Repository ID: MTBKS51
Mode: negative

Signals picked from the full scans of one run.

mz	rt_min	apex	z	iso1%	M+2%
172.838	5.26	1.5e1	-	-	-
417.100	5.26	1.3e1	-	-	-
414.093	5.28	2.2e1	-	-	-
385.171	5.28	1.3e1	-	-	-
168.842	5.28	1.2e1	-	-	-
206.972	5.28	1.2e1	-	-	-
764.279	5.28	9.2e0	-	-	-
100.933	5.28	8.1e0	-	-	-
514.998	5.29	1.2e1	-	-	-
577.010	5.30	3.3e1	-	-	-
749.271	5.31	7.6e0	-	-	-
746.307	5.32	1.2e1	-	-	-
223.061	5.33	3.4e1	-	-	-
173.870	5.33	7.4e0	-	-	-
796.321	5.33	4.1e0	-	-	-
262.861	5.33	3.0e0	-	-	-
837.318	5.34	3.8e1	-	-	-
170.826	5.34	1.4e1	-	-	-
760.260	5.34	1.1e1	-	-	-
162.981	5.34	1.1e1	-	-	-
136.871	5.34	5.1e0	-	-	-
821.324	5.34	4.7e1	-	-	-
797.287	5.34	2.4e1	-	-	-
102.950	5.34	2.2e1	-	-	-
582.054	5.34	1.7e1	-	-	-
469.140	5.34	5.1e0	-	-	-
921.292	5.34	4.1e0	-	-	-
822.315	5.35	2.9e1	-	-	-
468.037	5.35	1.3e1	-	-	-
835.313	5.36	5.1e0	-	-	-
156.894	5.36	4.1e0	-	-	-
599.112	5.36	3.0e0	-	-	-
704.255	5.37	1.7e1	-	-	-
127.871	5.37	9.1e0	-	-	-
112.982	5.39	5.3e0	-	-	-
199.103	5.39	5.1e0	-	-	-
155.105	5.39	4.1e0	-	-	-
223.098	5.40	2.1e1	-	-	-
484.059	5.40	2.1e1	-	-	-
135.118	5.40	1.2e1	-	-	-
588.207	5.40	6.1e0	-	-	-
134.858	5.40	5.1e0	-	-	-
462.102	5.41	2.2e1	-	-	-
501.155	5.41	2.2e1	-	-	-
115.918	5.41	1.7e1	-	-	-
114.933	5.41	5.1e0	-	-	-
419.095	5.42	3.4e1	-	-	-
716.057	5.42	1.4e1	-	-	-
168.840	5.42	9.1e0	-	-	-
691.087	5.43	3.5e1	-	-	-
385.149	5.43	2.9e1	-	-	-
183.013	5.43	2.1e1	-	-	-
134.991	5.43	1.2e1	-	-	-
599.045	5.43	9.1e0	-	-	-
736.090	5.44	3.8e1	-	-	-
535.311	5.44	1.8e1	-	-	-
734.121	5.45	6.1e0	-	-	-
677.131	5.45	2.6e1	-	-	-
168.835	5.45	1.8e1	-	-	-
955.317	5.47	5.6e0	-	-	-
731.054	5.47	5.1e0	-	-	-
699.102	5.49	5.1e0	-	-	-
726.062	5.49	4.1e0	-	-	-
823.310	5.50	8.1e0	-	-	-
127.864	5.50	8.1e0	-	-	-
125.908	5.50	5.4e0	-	-	-
129.864	5.50	4.1e0	-	-	-
1003.337	5.51	4.1e0	-	-	-
151.914	5.51	3.0e0	-	-	-
683.190	5.52	5.1e0	-	-	-
125.877	5.53	1.9e1	-	-	-
160.839	5.53	1.2e1	-	-	-
118.991	5.53	9.1e0	-	-	-
795.294	5.53	6.1e0	-	-	-
842.300	5.54	5.1e0	-	-	-
123.897	5.54	4.1e0	-	-	-
725.056	5.54	4.1e0	-	-	-
757.225	5.56	2.7e1	-	-	-
172.831	5.56	1.5e1	-	-	-
146.938	5.56	1.0e1	-	-	-
907.344	5.56	8.1e0	-	-	-
427.102	5.56	7.1e0	-	-	-
162.839	5.56	7.1e0	-	-	-
677.144	5.56	2.2e1	-	-	-
206.971	5.56	1.0e1	-	-	-
162.839	5.57	7.1e0	-	-	-
133.013	5.57	6.5e0	-	-	-
180.898	5.57	4.1e0	-	-	-
262.860	5.60	7.1e0	-	-	-
677.133	5.61	2.2e1	-	-	-
132.871	5.61	5.7e0	-	-	-
127.867	5.61	1.4e1	-	-	-
174.829	5.61	9.1e0	-	-	-
197.803	5.61	6.1e0	-	-	-
679.107	5.61	4.1e0	-	-	-
523.344	5.64	2.4e1	-	-	-
134.989	5.64	9.1e0	-	-	-
583.252	5.64	3.0e0	-	-	-
170.835	5.65	1.4e1	-	-	-
163.868	5.65	5.1e0	-	-	-
117.927	5.66	7.9e0	-	-	-
387.165	5.67	3.2e1	-	-	-
115.920	5.67	1.3e1	-	-	-
127.869	5.67	1.2e1	-	-	-
181.122	5.67	3.9e1	-	-	-
102.949	5.67	2.2e1	-	-	-
481.171	5.67	9.1e0	-	-	-
178.862	5.67	8.1e0	-	-	-
160.842	5.68	1.0e1	-	-	-
162.837	5.68	9.1e0	-	-	-
117.931	5.68	8.9e0	-	-	-
476.056	5.68	7.1e0	-	-	-
577.150	5.68	5.1e0	-	-	-
983.386	5.69	4.1e0	-	-	-
183.014	5.71	1.9e1	-	-	-
112.987	5.71	9.5e0	-	-	-
517.142	5.71	6.1e0	-	-	-
769.379	5.71	4.3e0	-	-	-
543.165	5.72	2.3e1	-	-	-
819.294	5.72	6.7e0	-	-	-
665.252	5.72	6.6e0	-	-	-
664.254	5.72	9.1e0	-	-	-
173.865	5.72	8.7e0	-	-	-
736.092	5.73	4.1e1	-	-	-
791.286	5.73	1.0e1	-	-	-
663.264	5.74	2.5e1	-	-	-
603.284	5.74	1.6e1	-	-	-
617.258	5.74	6.1e0	-	-	-
727.073	5.74	5.0e0	-	-	-
162.984	5.75	1.3e1	-	-	-
555.117	5.75	6.8e0	-	-	-
134.988	5.75	5.6e0	-	-	-
223.061	5.76	3.6e1	-	-	-
777.306	5.76	1.4e1	-	-	-
590.163	5.76	1.0e1	-	-	-
689.088	5.76	7.1e0	-	-	-
775.269	5.76	6.1e0	-	-	-
329.102	5.76	5.1e0	-	-	-
779.292	5.77	2.8e1	-	-	-
170.826	5.77	1.2e1	-	-	-
368.108	5.77	1.0e1	-	-	-
716.021	5.77	9.1e0	-	-	-
863.255	5.77	7.1e0	-	-	-
839.302	5.78	2.5e1	-	-	-
789.299	5.78	1.4e1	-	-	-
845.252	5.78	6.1e0	-	-	-
745.310	5.78	3.2e1	-	-	-
183.016	5.78	1.4e1	-	-	-
640.231	5.78	7.5e0	-	-	-
640.065	5.78	6.1e0	-	-	-
826.291	5.78	5.0e0	-	-	-
860.199	5.79	1.2e1	-	-	-
777.289	5.80	1.8e1	-	-	-
738.088	5.80	5.1e0	-	-	-
101.941	5.80	4.1e0	-	-	-
137.008	5.81	5.1e1	-	-	-
172.830	5.81	1.6e1	-	-	-
134.984	5.81	1.0e1	-	-	-
100.929	5.82	9.1e0	-	-	-
103.920	5.84	1.4e1	-	-	-
100.933	5.85	1.1e1	-	-	-
157.857	5.85	4.1e0	-	-	-
464.097	5.86	2.5e1	-	-	-
122.898	5.86	4.1e0	-	-	-
144.918	5.87	5.1e0	-	-	-
757.249	5.89	9.1e0	-	-	-
146.937	5.89	1.1e1	-	-	-
117.925	5.89	9.1e0	-	-	-
190.926	5.89	7.2e0	-	-	-
561.328	5.91	4.7e0	-	-	-
487.203	5.92	5.1e0	-	-	-
777.285	5.93	9.3e0	-	-	-
134.985	5.94	9.1e0	-	-	-
519.313	5.94	4.0e1	-	-	-
431.133	5.94	2.2e1	-	-	-
125.874	5.94	2.1e1	-	-	-
127.868	5.94	1.3e1	-	-	-
183.012	5.95	1.5e1	-	-	-
634.263	5.96	2.3e1	-	-	-
589.258	5.97	4.9e1	-	-	-
521.328	5.97	3.7e1	-	-	-
329.123	5.97	8.1e0	-	-	-
529.017	6.00	2.8e1	-	-	-
592.165	6.00	2.1e1	-	-	-
1006.148	6.00	1.3e1	-	-	-
687.177	6.00	8.1e0	-	-	-
101.941	6.00	6.1e0	-	-	-
172.829	6.00	1.7e1	-	-	-
466.206	6.00	1.5e1	-	-	-
549.042	6.00	1.4e1	-	-	-
133.010	6.00	6.5e0	-	-	-
480.464	6.01	5.1e0	-	-	-
591.013	6.02	4.0e1	1	48	-
991.202	6.02	1.3e1	-	-	-
342.094	6.02	9.1e0	-	-	-
341.101	6.03	3.2e1	-	-	-
588.047	6.03	8.1e0	-	-	-
371.117	6.04	2.8e1	-	-	-
429.123	6.04	5.1e0	-	-	-
371.109	6.05	2.9e1	-	-	-
